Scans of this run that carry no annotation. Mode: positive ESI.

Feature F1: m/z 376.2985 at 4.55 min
Ion m/z	Relative intensity
57.076	1
81.076	2
149.131	1
191.189	1
256.964	3
267.269	3
341.236	3
341.310	13
359.316	11
374.276	3
376.298	100

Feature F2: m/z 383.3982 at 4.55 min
Ion m/z	Relative intensity
88.109	1
95.086	2
135.119	2
143.093	2
157.095	1
163.148	1
243.169	1
301.141	74
303.286	1
309.321	5
321.313	4
324.319	2
338.344	11
341.183	1
365.326	5
366.215	2
366.329	2
383.399	100

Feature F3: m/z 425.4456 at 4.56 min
Ion m/z	Relative intensity
88.075	5
88.091	1
88.113	100
299.181	3
407.388	1
408.339	5
408.381	3
425.444	31

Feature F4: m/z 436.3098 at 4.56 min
Ion m/z	Relative intensity
57.072	1
71.087	4
98.976	2
113.132	3
149.024	59
167.036	11
230.006	2
261.147	4
279.156	10
374.272	10
376.125	2
376.288	100
377.129	4
391.283	81
394.307	2
419.164	34
419.311	12

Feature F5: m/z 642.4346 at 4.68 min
Ion m/z	Relative intensity
119.085	2
239.236	2
281.118	1
385.292	5
456.134	2
457.134	2
487.336	3
505.349	8
511.189	2
512.192	8
513.194	10
568.257	4
569.259	11
621.307	2
624.319	6
625.319	100
625.403	15
642.432	14

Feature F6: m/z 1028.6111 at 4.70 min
Ion m/z	Relative intensity
335.173	1
391.284	2
509.183	3
565.245	7
621.308	100
638.334	44
1028.608	18

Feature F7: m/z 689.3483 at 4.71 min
Ion m/z	Relative intensity
69.047	11
69.068	1
184.072	2
504.311	6
574.485	7
621.330	3
628.293	5
628.336	16
629.321	35
647.331	8
647.351	4
689.346	100

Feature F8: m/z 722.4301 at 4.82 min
Ion m/z	Relative intensity
101.108	1
102.128	19
509.187	1
565.244	1
621.306	23
720.125	1
722.427	100

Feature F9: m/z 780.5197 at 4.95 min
Ion m/z	Relative intensity
252.265	1
264.268	16
282.275	1
490.496	1
502.496	9
504.497	1
520.507	22
538.520	4
680.390	1
682.560	100
700.575	33
720.281	10
721.503	1
762.504	2

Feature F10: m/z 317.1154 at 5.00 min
Ion m/z	Relative intensity
59.065	2
88.115	4
128.955	5
210.992	2
256.962	21
258.260	3
317.116	100

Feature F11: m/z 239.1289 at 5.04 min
Ion m/z	Relative intensity
59.051	6
59.057	18
105.035	21
123.044	2
123.077	2
127.051	5
133.085	12
154.082	8
157.007	5
157.025	3
163.075	92
169.095	31
180.983	29
197.092	30
197.129	3
222.153	6
239.127	100

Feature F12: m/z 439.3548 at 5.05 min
Ion m/z	Relative intensity
59.061	1
59.066	4
88.113	18
150.025	2
299.176	2
343.008	4
352.354	7
378.896	2
379.153	15
379.223	8
398.292	4
439.351	100

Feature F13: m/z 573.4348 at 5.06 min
Ion m/z	Relative intensity
366.320	30
366.348	13
443.363	100

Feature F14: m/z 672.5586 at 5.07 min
Ion m/z	Relative intensity
119.085	4
239.231	2
240.237	2
325.267	2
335.245	2
386.294	4
387.293	3
414.317	4
432.310	16
502.363	4
503.358	5
520.371	5
521.376	13
637.506	2
654.503	4
655.296	2
655.442	28
672.551	100

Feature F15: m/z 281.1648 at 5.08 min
Ion m/z	Relative intensity
57.072	1
121.027	3
122.032	4
123.032	4
149.022	56
150.025	79
151.028	100
205.082	2
205.096	1
206.089	10
207.092	17
281.166	25

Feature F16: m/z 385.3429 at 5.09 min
Ion m/z	Relative intensity
59.061	13
109.067	2
115.077	2
132.093	1
199.148	1
213.160	4
220.965	3
241.179	4
267.264	4
303.145	3
367.335	25
367.363	6
368.358	28
368.396	7
385.346	100

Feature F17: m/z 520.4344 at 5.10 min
Ion m/z	Relative intensity
74.099	2
88.113	52
102.129	6
129.052	6
129.101	3
130.155	6
133.084	9
239.230	6
377.090	1
386.303	3
414.261	5
443.248	6
502.371	14
503.280	4
503.321	20
503.426	4
518.798	3
520.435	100

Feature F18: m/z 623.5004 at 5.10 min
Ion m/z	Relative intensity
119.085	1
131.085	1
239.238	1
313.276	2
437.129	1
438.123	1
438.137	1
493.179	1
494.186	1
494.205	1
510.187	1
511.192	2
550.247	4
567.239	1
567.261	1
606.316	11
606.412	3
623.501	100

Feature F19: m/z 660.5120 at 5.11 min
Ion m/z	Relative intensity
184.073	100
269.112	2
270.307	2
313.277	1
371.270	2
519.431	2
519.451	5
624.479	1
643.400	4
643.420	2
643.439	8
660.517	76

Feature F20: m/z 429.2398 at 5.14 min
Ion m/z	Relative intensity
59.063	1
89.117	1
97.104	1
165.092	2
205.120	1
369.356	2
383.327	6
384.292	1
384.373	1
384.392	3
388.351	2
429.243	100

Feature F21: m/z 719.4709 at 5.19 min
Ion m/z	Relative intensity
184.073	18
185.075	4
186.081	2
219.173	69
266.266	3
301.141	6
335.115	2
441.291	17
496.278	9
578.516	7
604.540	49
616.404	5
646.403	3
701.550	2
702.448	80
702.518	3
702.542	3
719.467	100

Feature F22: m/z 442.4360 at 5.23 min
Ion m/z	Relative intensity
59.063	100
88.113	16
102.131	10
123.123	4
301.144	12
384.301	39
406.350	20
425.304	62
425.340	10
425.359	28
425.394	86

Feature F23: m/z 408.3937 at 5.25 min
Ion m/z	Relative intensity
57.073	2
71.086	3
113.132	4
121.027	2
149.023	100
167.033	13
261.148	2
279.159	10
391.284	67
391.373	2
408.394	21

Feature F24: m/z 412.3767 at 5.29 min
Ion m/z	Relative intensity
71.087	1
87.048	1
88.112	2
109.099	1
115.091	1
135.120	1
156.138	12
297.276	16
338.355	3
394.360	1
395.343	3
395.392	23
412.380	100

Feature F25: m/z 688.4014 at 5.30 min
Ion m/z	Relative intensity
149.023	7
219.176	6
279.159	6
280.158	5
391.285	12
392.278	5
392.295	14
393.294	12
503.310	8
571.369	12
573.493	11
585.184	7
586.188	36
630.444	43
630.479	10
632.327	11
670.523	7
688.409	100

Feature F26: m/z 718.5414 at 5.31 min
Ion m/z	Relative intensity
88.112	3
184.074	8
281.270	2
282.279	28
307.292	2
308.290	3
313.278	1
337.272	2
339.290	24
419.274	1
575.493	7
577.535	6
603.535	39
659.387	2
700.518	13
701.510	9
701.541	3
718.542	100

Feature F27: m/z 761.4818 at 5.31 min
Ion m/z	Relative intensity
184.073	18
185.076	3
219.173	5
575.505	12
576.503	100
620.472	4
620.547	1
632.353	2
688.384	1
688.420	2
703.561	1
744.456	1
759.144	2

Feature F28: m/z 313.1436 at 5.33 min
Ion m/z	Relative intensity
59.065	5
91.054	59
119.085	2
121.029	2
123.086	2
149.023	100
165.119	1
205.084	36
210.137	1
229.153	1
239.063	9
295.186	2
296.207	2
313.146	36

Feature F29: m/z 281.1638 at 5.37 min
Ion m/z	Relative intensity
93.032	1
94.042	1
121.029	4
122.031	4
123.033	3
149.022	63
150.026	83
151.028	100
159.032	1
205.084	3
206.091	8
207.090	19
281.165	23

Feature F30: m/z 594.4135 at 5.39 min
Ion m/z	Relative intensity
119.082	44
177.086	29
184.076	11
249.220	13
273.226	9
301.153	19
309.235	48
397.314	11
425.309	17
427.326	99
443.307	46
443.331	100
487.067	24
577.382	76
577.402	20
577.426	13
577.526	7
594.419	23

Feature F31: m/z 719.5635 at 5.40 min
Ion m/z	Relative intensity
184.073	18
185.070	1
282.277	6
283.282	3
301.137	1
308.290	1
441.298	3
578.511	1
578.534	2
604.533	8
604.568	2
621.584	1
630.430	1
660.379	2
701.520	2
702.516	1
717.261	2
719.566	100

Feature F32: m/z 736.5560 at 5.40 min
Ion m/z	Relative intensity
184.072	14
282.279	1
595.470	8
678.502	100
719.541	2

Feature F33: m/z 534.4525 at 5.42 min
Ion m/z	Relative intensity
59.065	1
88.112	46
151.094	1
397.042	4
414.326	1
419.228	3
439.126	4
457.276	10
489.583	4
517.325	17
517.470	1
534.455	100

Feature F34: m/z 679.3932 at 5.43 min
Ion m/z	Relative intensity
59.062	9
184.073	100
185.077	19
621.341	3

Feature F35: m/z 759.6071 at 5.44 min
Ion m/z	Relative intensity
184.073	42
185.079	1
496.424	5
574.491	12
605.551	2
618.435	2
618.509	4
641.414	4
642.419	2
654.523	2
699.570	3
701.475	3
701.501	5
701.560	100
701.620	4
757.162	4

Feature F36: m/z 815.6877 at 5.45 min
Ion m/z	Relative intensity
184.072	15
219.174	31
233.187	13
362.173	7
468.207	2
524.284	4
580.348	2
617.575	2
626.521	12
630.549	2
635.578	2
635.611	2
728.481	2
742.458	4
797.602	2
797.634	11
798.539	13
815.691	100

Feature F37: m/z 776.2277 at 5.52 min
Ion m/z	Relative intensity
184.072	2
223.063	4
267.000	4
281.048	9
297.085	4
341.018	8
355.069	20
371.102	25
389.110	2
415.037	2
429.088	13
445.120	17
503.105	12
519.133	2
593.447	2
717.436	2
741.194	12
776.229	100

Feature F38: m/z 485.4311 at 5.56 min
Ion m/z	Relative intensity
59.063	29
88.111	1
125.133	1
256.269	2
383.123	5
384.338	2
418.374	1
485.428	100

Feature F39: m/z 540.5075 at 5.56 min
Ion m/z	Relative intensity
59.063	58
88.113	21
181.087	17
505.484	93
522.521	15
523.382	22
523.420	59
523.471	100

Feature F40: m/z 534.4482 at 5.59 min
Ion m/z	Relative intensity
88.112	41
143.122	1
281.293	3
391.277	2
397.028	4
427.101	1
439.114	4
475.370	3
516.353	4
517.243	9
517.320	12
517.362	10
534.442	100

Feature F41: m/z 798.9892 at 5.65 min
Ion m/z	Relative intensity
149.024	15
184.072	5
279.160	5
327.278	5
327.294	4
391.284	64
392.294	4
600.568	7
613.518	100
614.504	10
614.527	23
618.565	4
618.598	6
739.455	8
739.496	8
741.544	8
780.636	48
781.623	6

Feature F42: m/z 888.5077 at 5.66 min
Ion m/z	Relative intensity
611.538	100
628.528	2
703.554	3
806.506	20
871.569	46
888.501	7

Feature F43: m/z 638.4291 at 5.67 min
Ion m/z	Relative intensity
88.113	7
215.143	1
223.053	3
271.208	2
279.116	2
335.177	4
353.189	1
354.190	1
453.124	4
509.186	19
565.245	15
621.308	100
638.434	42

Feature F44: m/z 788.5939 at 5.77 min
Ion m/z	Relative intensity
184.073	22
601.516	2
602.521	4
603.530	68
647.502	4
730.536	100

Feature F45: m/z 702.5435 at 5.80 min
Ion m/z	Relative intensity
184.073	14
185.077	2
265.256	1
280.263	7
282.279	4
308.294	12
311.259	1
313.277	1
339.293	2
364.263	1
419.256	2
576.504	13
684.511	1
684.537	1
685.433	1
685.454	1
700.314	1
702.551	100

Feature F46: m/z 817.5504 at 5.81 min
Ion m/z	Relative intensity
179.107	4
184.073	23
219.174	25
364.189	4
470.229	4
526.313	3
619.581	3
628.536	12
632.334	4
637.591	6
688.400	10
730.531	8
744.468	7
759.566	30
772.526	3
799.648	19
800.549	4
817.548	100

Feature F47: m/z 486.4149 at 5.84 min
Ion m/z	Relative intensity
57.072	6
71.087	4
85.103	5
155.188	6
169.196	8
199.097	17
253.289	33
317.276	5
319.303	15
335.294	8
353.302	27
353.337	4
395.380	7
413.372	4
423.356	5
451.407	11
469.388	81
486.418	100

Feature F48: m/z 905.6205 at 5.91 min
Ion m/z	Relative intensity
341.305	3
342.303	2
627.534	20
628.537	100
888.561	25

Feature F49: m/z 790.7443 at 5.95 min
Ion m/z	Relative intensity
184.073	2
369.352	5
404.389	3
603.533	14
604.537	21
605.541	100
648.506	1
649.509	10
703.570	2
732.549	1

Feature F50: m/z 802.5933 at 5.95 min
Ion m/z	Relative intensity
184.074	16
219.174	74
220.178	33
282.275	5
462.344	5
603.532	100
617.515	4
619.465	16
710.578	3
710.602	6
743.459	20
744.553	6
785.535	20

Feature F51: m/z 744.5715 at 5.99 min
Ion m/z	Relative intensity
184.073	75
311.259	4
339.290	9
547.474	3
564.530	2
582.545	4
601.518	100
603.530	32
629.540	4
685.425	4
726.569	5
727.524	12

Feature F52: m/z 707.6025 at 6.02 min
Ion m/z	Relative intensity
86.097	2
124.999	4
184.073	100
185.076	34
186.077	2
705.281	7

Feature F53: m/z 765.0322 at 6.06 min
Ion m/z	Relative intensity
184.073	9
203.178	1
330.280	1
337.273	11
338.276	2
579.526	4
603.532	5
623.502	100
624.506	55
706.537	40
707.542	20
721.510	1
765.030	15

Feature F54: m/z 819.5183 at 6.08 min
Ion m/z	Relative intensity
184.073	66
185.076	9
339.285	6
341.311	6
408.975	6
457.208	9
481.300	7
603.535	100
627.535	41
627.586	6
628.537	16
630.548	13
634.583	18
706.539	9
739.477	7
761.587	36
763.451	24
764.440	8

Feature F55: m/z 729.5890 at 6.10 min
Ion m/z	Relative intensity
86.097	1
125.000	1
146.982	2
184.073	45
523.474	1
524.474	3
545.454	1
546.457	7
669.446	2
670.450	13
711.578	4
727.257	2
729.579	100

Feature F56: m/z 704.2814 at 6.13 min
Ion m/z	Relative intensity
125.000	2
184.072	100
185.076	14
282.274	3
563.491	2
686.595	3
702.350	2

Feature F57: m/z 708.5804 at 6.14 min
Ion m/z	Relative intensity
125.000	3
184.073	100
185.076	40
186.078	19
706.285	5

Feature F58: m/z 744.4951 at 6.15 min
Ion m/z	Relative intensity
162.956	4
184.073	100
263.246	6
285.243	29
311.258	30
313.273	8
337.274	27
547.469	80
563.529	4
564.525	8
565.483	30
601.518	8
603.536	17
629.546	6
685.420	38
726.577	37
727.511	4
742.176	5

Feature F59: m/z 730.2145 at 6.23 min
Ion m/z	Relative intensity
125.000	2
184.073	100
185.076	7
308.294	2
310.309	2
339.293	2
532.509	1
589.511	1
705.575	2
706.541	2
711.580	1
712.568	3
727.567	3
728.507	1

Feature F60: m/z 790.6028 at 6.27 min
Ion m/z	Relative intensity
184.073	14
603.531	3
604.535	4
605.543	33
649.518	17
732.552	100

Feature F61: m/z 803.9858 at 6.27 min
Ion m/z	Relative intensity
184.074	67
575.499	7
577.522	14
577.572	8
604.536	34
617.556	22
618.551	100
618.594	10
619.562	9
621.496	24
623.617	14
641.614	10
688.649	8
745.460	32
782.558	25
783.578	17
783.600	7
785.649	13

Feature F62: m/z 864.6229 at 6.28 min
Ion m/z	Relative intensity
184.073	9
679.564	21
806.567	100

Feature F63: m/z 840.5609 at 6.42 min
Ion m/z	Relative intensity
184.072	6
389.306	1
655.565	100
699.534	40
782.569	57
840.569	90

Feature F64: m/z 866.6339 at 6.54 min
Ion m/z	Relative intensity
184.073	9
681.579	98
725.553	4
806.484	1
808.583	100

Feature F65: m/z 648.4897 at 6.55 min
Ion m/z	Relative intensity
211.191	2
229.225	1
254.246	2
257.213	5
266.286	3
279.269	2
282.289	2
284.349	1
285.242	42
313.273	1
364.261	26
392.287	3
408.253	2
507.478	12
630.491	3
630.613	7
630.634	3
648.493	100

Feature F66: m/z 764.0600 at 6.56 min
Ion m/z	Relative intensity
184.074	65
186.080	12
387.291	15
388.291	15
578.517	22
578.530	22
579.531	21
584.566	25
602.518	37
622.534	14
623.507	100
706.541	51
728.592	56
729.607	13
746.610	57
747.582	16
758.575	24
764.061	38

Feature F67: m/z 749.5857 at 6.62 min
Ion m/z	Relative intensity
131.085	1
184.073	2
266.284	3
267.287	2
279.267	3
280.272	3
364.262	48
365.265	37
385.274	79
386.278	100
438.302	2
439.302	1
508.285	5
509.285	8
607.504	4
608.513	49
731.517	8
747.144	3

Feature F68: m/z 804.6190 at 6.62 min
Ion m/z	Relative intensity
184.073	13
605.548	20
619.565	5
621.492	2
689.650	2
745.464	2
745.503	1
746.569	100

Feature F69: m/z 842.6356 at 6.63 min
Ion m/z	Relative intensity
184.073	10
656.564	1
657.580	52
701.547	3
782.079	1
784.585	100

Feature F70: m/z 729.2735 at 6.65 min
Ion m/z	Relative intensity
184.073	10
252.264	5
264.268	40
265.268	17
282.273	5
282.282	4
530.524	9
531.545	6
532.545	3
547.506	3
547.524	3
548.537	42
549.540	47
566.527	4
566.552	15
567.549	18
710.600	61
711.598	100

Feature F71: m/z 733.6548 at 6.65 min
Ion m/z	Relative intensity
86.098	1
125.000	3
184.073	100
185.076	44
186.077	19
715.602	9
731.273	5

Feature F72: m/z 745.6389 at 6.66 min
Ion m/z	Relative intensity
184.073	8
236.237	2
252.267	2
253.272	1
264.268	9
265.272	6
282.278	1
534.520	1
535.526	5
546.523	5
547.526	27
549.546	3
564.533	6
565.537	33
583.548	3
604.529	4
726.586	2
727.590	100

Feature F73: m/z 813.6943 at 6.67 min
Ion m/z	Relative intensity
184.073	72
185.076	6
186.078	4
207.997	8
264.270	3
341.300	5
342.303	6
606.547	6
627.537	11
628.536	100
631.623	3
633.633	7
694.505	3
726.494	5
753.584	34
754.502	3
795.674	20
810.976	3

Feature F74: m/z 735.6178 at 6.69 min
Ion m/z	Relative intensity
86.097	2
125.000	5
184.073	100
185.076	38
496.340	2
497.341	2
733.225	10

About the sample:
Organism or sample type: Mus musculus
Treatment: control diet
Material: sciatic nerve
Time: 16 weeks of age
Strain: C57BL/6
Data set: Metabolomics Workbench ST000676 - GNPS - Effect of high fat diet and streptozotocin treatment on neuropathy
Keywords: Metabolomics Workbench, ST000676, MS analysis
